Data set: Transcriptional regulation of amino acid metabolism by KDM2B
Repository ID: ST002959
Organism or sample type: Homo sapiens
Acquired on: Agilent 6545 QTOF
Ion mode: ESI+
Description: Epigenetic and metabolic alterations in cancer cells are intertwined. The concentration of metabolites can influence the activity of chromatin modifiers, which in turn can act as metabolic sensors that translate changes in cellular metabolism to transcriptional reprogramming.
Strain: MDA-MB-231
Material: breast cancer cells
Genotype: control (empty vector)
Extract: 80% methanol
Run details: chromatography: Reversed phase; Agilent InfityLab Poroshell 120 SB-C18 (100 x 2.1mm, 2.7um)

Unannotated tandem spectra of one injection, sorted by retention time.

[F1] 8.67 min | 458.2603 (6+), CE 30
[253.164,999]
[270.192,745]
[357.354,524]
[466.274,397]
[484.324,358]
[512.322,463]
[530.638,500]
[621.355,399]
[621.693,426]
[641.364,397]
[695.896,389]
[696.401,399]
[742.417,369]
[795.464,403]

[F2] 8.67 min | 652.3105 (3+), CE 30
[159.059,694]
[171.113,596]
[187.052,716]
[205.064,999]
[239.149,665]
[240.134,561]
[261.154,628]
[286.120,516]
[314.137,957]
[526.272,998]
[528.235,587]
[777.887,516]
[810.396,561]
[996.496,650]

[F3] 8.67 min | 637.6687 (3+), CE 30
[136.075,999]
[137.078,156]
[143.306,83]
[148.060,171]
[235.145,154]
[242.112,91]
[311.122,176]
[313.152,103]
[902.564,108]
[930.563,176]
[1149.558,118]
[1531.125,89]

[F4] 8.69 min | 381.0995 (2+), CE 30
[114.038,160]
[122.028,37]
[130.049,102]
[160.043,999]
[161.046,50]
[176.071,90]
[177.033,158]
[217.063,162]
[220.041,63]
[231.044,185]
[235.022,81]
[295.074,37]
[298.052,270]
[354.837,52]

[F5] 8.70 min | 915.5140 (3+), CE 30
[253.164,66]
[867.148,78]
[867.463,70]
[872.821,292]
[873.162,379]
[873.480,254]
[873.816,110]
[904.496,51]
[909.836,183]
[910.175,294]
[910.513,181]
[910.851,103]
[915.513,999]
[1239.169,63]

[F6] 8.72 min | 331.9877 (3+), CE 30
[98.985,71]
[140.144,999]
[141.147,78]
[169.087,50]
[371.852,118]
[372.348,47]
[427.915,135]
[428.411,48]
[603.549,183]
[604.564,71]
[715.673,194]
[716.690,83]
[741.691,45]
[742.693,48]

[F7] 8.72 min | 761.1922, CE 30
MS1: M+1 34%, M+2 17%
[130.050,223]
[145.061,86]
[160.043,115]
[176.072,170]
[177.033,332]
[217.063,171]
[231.044,531]
[235.020,196]
[265.031,79]
[295.074,147]
[297.089,99]
[298.053,999]
[473.119,91]
[527.120,93]

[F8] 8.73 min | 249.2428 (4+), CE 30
[70.523,72]
[140.144,999]
[141.147,121]
[161.097,87]
[302.281,161]
[302.784,51]
[358.343,183]
[358.845,85]
[464.420,264]
[465.425,84]
[490.437,58]
[576.546,148]
[577.544,50]
[603.561,67]

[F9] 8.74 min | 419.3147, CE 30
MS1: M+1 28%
[57.071,438]
[58.074,16]
[71.086,999]
[72.089,23]
[85.102,536]
[86.097,13]
[88.076,15]
[101.061,11]
[127.148,15]
[149.023,882]
[150.027,42]
[167.033,28]
[169.085,13]
[342.827,11]

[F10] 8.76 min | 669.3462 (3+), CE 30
[147.113,275]
[213.085,443]
[226.119,999]
[244.129,677]
[260.196,364]
[344.131,271]
[530.198,499]
[587.423,412]
[773.318,341]
[825.932,375]
[886.352,607]
[936.541,580]
[1007.591,681]
[1008.568,277]

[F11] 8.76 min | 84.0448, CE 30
[53.003,6]
[55.055,91]
[56.050,226]
[56.966,9]
[71.104,10]
[71.952,8]
[84.045,999]

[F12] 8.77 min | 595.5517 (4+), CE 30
[518.265,999]
[535.295,426]
[554.273,646]
[562.786,983]
[567.770,403]
[568.271,399]
[576.781,433]
[628.348,711]
[631.662,456]
[631.994,474]
[677.349,721]
[677.684,593]
[765.405,423]
[946.985,586]

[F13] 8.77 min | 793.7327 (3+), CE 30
[518.278,470]
[554.259,418]
[554.768,320]
[562.783,506]
[563.280,372]
[756.427,232]
[761.394,253]
[956.504,376]
[1027.540,303]
[1114.556,999]
[1115.578,538]
[1116.572,243]
[1227.671,257]
[1228.645,189]

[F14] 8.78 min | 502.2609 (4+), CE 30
[147.113,426]
[187.072,380]
[207.113,322]
[213.088,459]
[226.118,663]
[244.130,503]
[425.266,337]
[504.301,755]
[560.841,289]
[569.262,999]
[702.454,343]
[861.485,385]
[936.569,493]
[1007.597,343]

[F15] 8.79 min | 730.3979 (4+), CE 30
[213.160,984]
[870.130,927]
[870.451,479]
[903.157,839]
[903.980,577]
[904.470,545]
[968.026,828]
[968.511,999]
[1025.050,568]
[1117.103,657]
[1117.588,862]
[1168.115,625]
[1219.627,526]
[1220.112,539]

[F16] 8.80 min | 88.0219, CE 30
[56.050,38]
[60.082,22]
[68.050,28]
[69.071,78]
[70.066,999]
[72.999,119]

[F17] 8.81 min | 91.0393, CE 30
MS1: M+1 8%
[59.031,489]
[65.039,61]
[70.066,59]
[72.082,999]
[73.046,264]
[77.041,210]

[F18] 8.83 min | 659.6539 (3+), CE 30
[136.076,598]
[209.092,425]
[226.119,466]
[587.248,288]
[745.864,294]
[750.308,402]
[756.427,314]
[765.405,272]
[814.900,332]
[885.471,346]
[956.507,473]
[1114.554,999]
[1115.582,597]
[1227.666,309]

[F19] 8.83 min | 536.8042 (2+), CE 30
[86.097,935]
[129.102,158]
[147.113,204]
[183.150,996]
[211.145,309]
[325.188,189]
[326.168,520]
[367.196,203]
[438.232,361]
[480.266,298]
[634.353,999]
[635.352,330]
[749.382,482]
[862.445,273]

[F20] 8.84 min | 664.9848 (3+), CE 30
[209.092,428]
[226.118,731]
[267.101,427]
[344.119,426]
[359.155,359]
[462.166,338]
[750.308,435]
[908.482,307]
[972.503,321]
[1043.537,332]
[1066.576,999]
[1067.572,415]
[1130.574,622]
[1243.650,332]

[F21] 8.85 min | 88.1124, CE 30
[56.050,33]
[68.050,24]
[69.071,32]
[70.066,999]
[72.045,25]
[72.999,113]

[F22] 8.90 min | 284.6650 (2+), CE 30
[58.066,65]
[72.082,280]
[120.081,999]
[121.084,88]
[140.144,57]
[166.087,159]
[245.128,38]
[256.174,34]
[287.151,316]
[288.155,58]
[304.177,201]
[375.254,60]
[421.253,254]
[422.263,51]

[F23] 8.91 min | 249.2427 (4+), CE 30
[105.034,195]
[140.144,999]
[141.147,79]
[161.097,79]
[182.974,74]
[217.989,72]
[225.993,97]
[235.999,95]
[302.278,113]
[358.343,210]
[358.845,84]
[464.418,265]
[576.544,144]
[603.561,66]

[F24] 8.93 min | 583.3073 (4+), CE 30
[171.112,105]
[228.135,278]
[299.173,146]
[358.708,150]
[615.362,88]
[716.411,999]
[717.411,320]
[815.472,174]
[886.500,269]
[887.524,122]
[894.974,89]
[959.997,85]
[995.512,87]
[1014.607,126]

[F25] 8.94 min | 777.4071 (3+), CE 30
[171.114,156]
[228.135,474]
[299.174,229]
[313.225,163]
[716.411,999]
[717.413,408]
[815.470,238]
[886.500,418]
[887.504,149]
[894.975,141]
[959.995,139]
[996.013,148]
[1014.608,221]
[1203.539,133]

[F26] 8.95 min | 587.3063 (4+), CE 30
[171.113,119]
[228.135,276]
[358.703,144]
[699.391,97]
[716.412,999]
[717.411,370]
[815.470,200]
[816.469,83]
[886.503,294]
[887.530,98]
[935.998,85]
[936.487,112]
[1014.610,93]
[1219.506,112]

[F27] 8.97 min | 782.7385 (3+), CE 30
[171.113,103]
[228.134,320]
[299.174,101]
[313.225,146]
[699.391,98]
[716.412,999]
[717.412,324]
[815.474,152]
[816.491,95]
[886.501,310]
[887.505,116]
[972.014,97]
[1014.610,146]
[1361.763,89]

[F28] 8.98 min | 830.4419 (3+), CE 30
[186.124,248]
[195.076,194]
[213.088,294]
[230.115,733]
[262.105,320]
[358.175,511]
[359.153,999]
[769.417,240]
[906.482,265]
[1005.563,258]
[1104.640,391]
[1105.614,257]
[1462.763,310]
[1463.763,238]

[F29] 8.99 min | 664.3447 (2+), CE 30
[143.118,137]
[171.113,105]
[201.122,999]
[229.118,897]
[300.158,582]
[628.381,812]
[629.385,254]
[814.446,494]
[815.440,188]
[929.469,549]
[930.468,162]
[1028.528,186]
[1029.516,93]
[1099.589,156]

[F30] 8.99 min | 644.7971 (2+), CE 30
[102.055,185]
[114.055,433]
[130.051,192]
[133.061,258]
[148.060,886]
[219.098,684]
[229.081,523]
[231.098,174]
[244.093,999]
[246.109,331]
[258.110,225]
[357.143,703]
[470.226,347]
[553.260,175]

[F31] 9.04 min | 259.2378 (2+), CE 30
[57.071,99]
[58.066,999]
[86.097,133]
[113.060,132]
[123.117,86]
[140.144,165]
[166.632,221]
[177.127,72]
[222.695,352]
[223.196,124]
[259.239,515]
[378.334,477]
[379.334,104]
[404.346,147]

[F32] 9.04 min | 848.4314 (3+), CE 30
[185.129,999]
[203.101,126]
[216.136,303]
[219.150,121]
[231.098,324]
[239.149,149]
[240.134,174]
[276.135,414]
[277.121,226]
[284.198,450]
[420.221,122]
[559.333,114]
[611.313,200]
[1371.104,123]

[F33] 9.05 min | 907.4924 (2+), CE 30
[230.115,539]
[242.152,102]
[323.172,132]
[341.147,104]
[358.174,439]
[389.185,106]
[486.235,211]
[542.293,115]
[599.318,253]
[670.348,134]
[787.437,999]
[788.443,347]
[972.560,101]
[1073.619,112]

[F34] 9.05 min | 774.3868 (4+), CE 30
[229.118,305]
[247.130,786]
[486.230,304]
[844.443,704]
[862.440,999]
[901.459,334]
[908.119,305]
[913.804,300]
[950.477,553]
[950.810,288]
[985.988,351]
[993.994,708]
[994.500,688]
[995.005,609]

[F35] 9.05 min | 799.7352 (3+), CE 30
[166.085,444]
[187.144,675]
[212.103,360]
[216.099,367]
[231.111,291]
[269.125,245]
[276.136,999]
[277.116,724]
[445.267,289]
[579.365,267]
[675.397,291]
[767.417,338]
[790.466,302]
[889.514,417]

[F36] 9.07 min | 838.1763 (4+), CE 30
[512.230,128]
[530.243,129]
[752.729,829]
[753.061,999]
[753.395,595]
[886.120,126]
[935.148,173]
[968.836,208]
[969.160,150]
[1026.508,130]
[1048.871,162]
[1094.538,210]
[1095.539,161]
[1129.095,133]

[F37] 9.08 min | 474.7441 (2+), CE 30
[70.066,367]
[86.097,460]
[102.055,175]
[129.102,247]
[130.065,156]
[132.082,350]
[159.091,846]
[170.061,999]
[227.102,413]
[243.134,237]
[289.133,143]
[356.146,334]
[469.229,134]
[487.240,508]

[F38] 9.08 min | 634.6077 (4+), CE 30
[231.171,266]
[262.117,345]
[366.211,723]
[460.222,415]
[470.253,266]
[552.791,343]
[601.317,277]
[609.825,597]
[610.325,325]
[731.412,999]
[732.427,306]
[759.413,979]
[760.408,370]
[1087.634,280]

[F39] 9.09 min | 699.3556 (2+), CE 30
[129.102,999]
[136.076,465]
[186.124,529]
[235.145,350]
[574.295,415]
[583.303,379]
[583.810,266]
[591.252,541]
[704.333,272]
[817.425,521]
[874.444,493]
[875.449,214]
[891.463,388]
[1002.531,418]

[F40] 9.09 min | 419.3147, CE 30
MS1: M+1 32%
[57.071,457]
[71.086,999]
[72.089,22]
[85.102,514]
[86.105,22]
[116.071,13]
[125.060,11]
[127.149,15]
[149.023,775]
[150.027,35]
[167.033,33]

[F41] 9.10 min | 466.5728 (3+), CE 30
[129.102,245]
[134.046,142]
[136.076,74]
[186.124,191]
[235.144,111]
[263.139,72]
[338.674,77]
[349.188,122]
[448.259,77]
[519.269,93]
[581.292,156]
[591.252,999]
[592.262,291]
[704.335,184]

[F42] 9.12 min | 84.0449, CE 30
[55.055,172]
[56.050,212]
[71.952,7]
[84.045,999]

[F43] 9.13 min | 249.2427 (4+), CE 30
[70.558,86]
[111.044,88]
[140.144,999]
[161.097,127]
[204.101,85]
[215.091,71]
[221.049,77]
[231.045,81]
[302.281,161]
[358.344,207]
[358.845,74]
[464.421,241]
[465.425,75]
[576.546,165]

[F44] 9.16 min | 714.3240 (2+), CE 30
[120.081,999]
[177.102,154]
[217.133,530]
[245.128,364]
[253.118,188]
[306.145,157]
[350.174,330]
[936.425,145]
[979.446,146]
[1007.456,286]
[1050.490,661]
[1051.492,282]
[1078.489,325]
[1094.521,236]

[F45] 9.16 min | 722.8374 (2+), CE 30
[120.081,999]
[217.133,464]
[245.127,326]
[253.118,134]
[306.145,149]
[350.174,328]
[1007.462,216]
[1008.467,166]
[1050.493,533]
[1051.495,267]
[1078.487,388]
[1079.500,216]
[1094.520,283]
[1095.528,151]

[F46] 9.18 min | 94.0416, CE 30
[53.039,368]
[61.029,241]
[67.055,216]
[68.098,136]
[70.953,400]
[79.055,999]
[91.055,158]

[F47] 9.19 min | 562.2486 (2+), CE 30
[86.097,778]
[97.728,198]
[120.081,999]
[166.087,931]
[175.085,143]
[187.108,118]
[200.069,126]
[215.103,149]
[229.118,133]
[235.108,248]
[246.077,245]
[263.106,209]
[281.115,374]
[295.103,126]

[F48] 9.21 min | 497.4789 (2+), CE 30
[140.144,999]
[141.147,58]
[160.043,93]
[182.725,52]
[217.064,89]
[335.109,52]
[441.416,77]
[497.475,90]
[603.547,87]
[715.687,80]
[742.695,201]
[743.685,92]
[854.818,289]
[855.806,147]

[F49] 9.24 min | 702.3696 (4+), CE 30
[231.171,699]
[239.113,720]
[266.159,920]
[310.114,623]
[336.129,780]
[354.139,950]
[482.237,767]
[662.595,830]
[662.855,938]
[783.408,663]
[816.066,763]
[821.755,622]
[822.068,999]
[1048.547,699]

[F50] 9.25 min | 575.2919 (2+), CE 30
[86.097,116]
[120.081,145]
[129.102,213]
[207.113,999]
[208.117,119]
[213.085,80]
[226.118,98]
[235.107,353]
[260.196,75]
[342.129,99]
[374.243,89]
[429.161,107]
[731.395,72]
[828.437,71]

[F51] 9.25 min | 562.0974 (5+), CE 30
[231.171,576]
[239.114,804]
[266.160,811]
[336.129,710]
[354.140,733]
[482.237,999]
[517.352,602]
[583.821,647]
[589.318,582]
[589.658,668]
[612.994,620]
[613.337,988]
[638.075,708]
[662.856,727]

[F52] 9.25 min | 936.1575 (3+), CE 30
[239.114,515]
[266.160,805]
[310.115,595]
[336.129,718]
[354.140,999]
[482.237,820]
[529.375,629]
[783.406,519]
[962.993,514]
[1097.568,544]
[1098.082,853]
[1098.563,534]
[1163.125,666]
[1163.619,798]

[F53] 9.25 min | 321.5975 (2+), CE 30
[76.022,114]
[91.055,151]
[114.038,215]
[160.043,999]
[161.046,53]
[162.022,117]
[179.049,196]
[217.063,108]
[218.058,243]
[220.041,75]
[233.059,205]
[290.096,78]
[308.088,58]
[336.100,144]

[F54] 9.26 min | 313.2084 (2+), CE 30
[73.029,51]
[80.055,90]
[86.097,999]
[89.060,610]
[91.054,50]
[101.072,32]
[102.068,97]
[124.081,87]
[129.066,65]
[133.086,401]
[155.099,40]
[177.113,128]
[197.128,65]
[242.152,152]

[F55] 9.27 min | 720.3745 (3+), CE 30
[242.113,178]
[311.122,999]
[312.129,170]
[313.151,247]
[589.832,195]
[710.393,298]
[710.896,209]
[745.918,179]
[746.419,169]
[1150.667,291]
[1151.668,175]
[1178.673,612]
[1179.670,389]
[1180.670,139]

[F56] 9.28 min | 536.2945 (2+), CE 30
[86.097,999]
[110.072,817]
[132.102,392]
[231.171,256]
[327.710,585]
[328.206,325]
[378.139,574]
[396.152,434]
[398.209,659]
[398.714,225]
[425.234,295]
[447.747,728]
[448.241,240]
[456.748,292]

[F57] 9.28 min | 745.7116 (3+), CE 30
[201.088,463]
[272.089,718]
[290.099,851]
[295.126,999]
[385.137,657]
[403.142,872]
[516.226,522]
[935.481,539]
[957.012,487]
[957.515,453]
[971.006,552]
[971.490,576]
[972.016,413]
[1198.655,406]

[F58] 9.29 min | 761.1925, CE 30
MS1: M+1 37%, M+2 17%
[130.050,222]
[160.043,90]
[176.071,190]
[177.033,336]
[217.063,156]
[220.041,71]
[231.044,421]
[235.022,212]
[265.030,73]
[295.074,133]
[297.089,124]
[298.053,999]
[473.119,104]
[527.123,122]

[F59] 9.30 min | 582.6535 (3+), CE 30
[132.102,339]
[227.102,173]
[588.832,258]
[602.827,271]
[624.345,418]
[624.852,210]
[638.339,376]
[638.843,320]
[737.392,999]
[737.889,904]
[738.405,218]
[751.397,879]
[751.885,700]
[752.398,228]

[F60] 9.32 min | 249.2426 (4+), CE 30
[109.101,48]
[140.144,999]
[141.147,81]
[161.097,130]
[186.122,47]
[204.140,64]
[231.138,49]
[302.281,177]
[358.343,235]
[358.845,76]
[464.419,202]
[465.425,79]
[576.547,142]
[603.561,48]
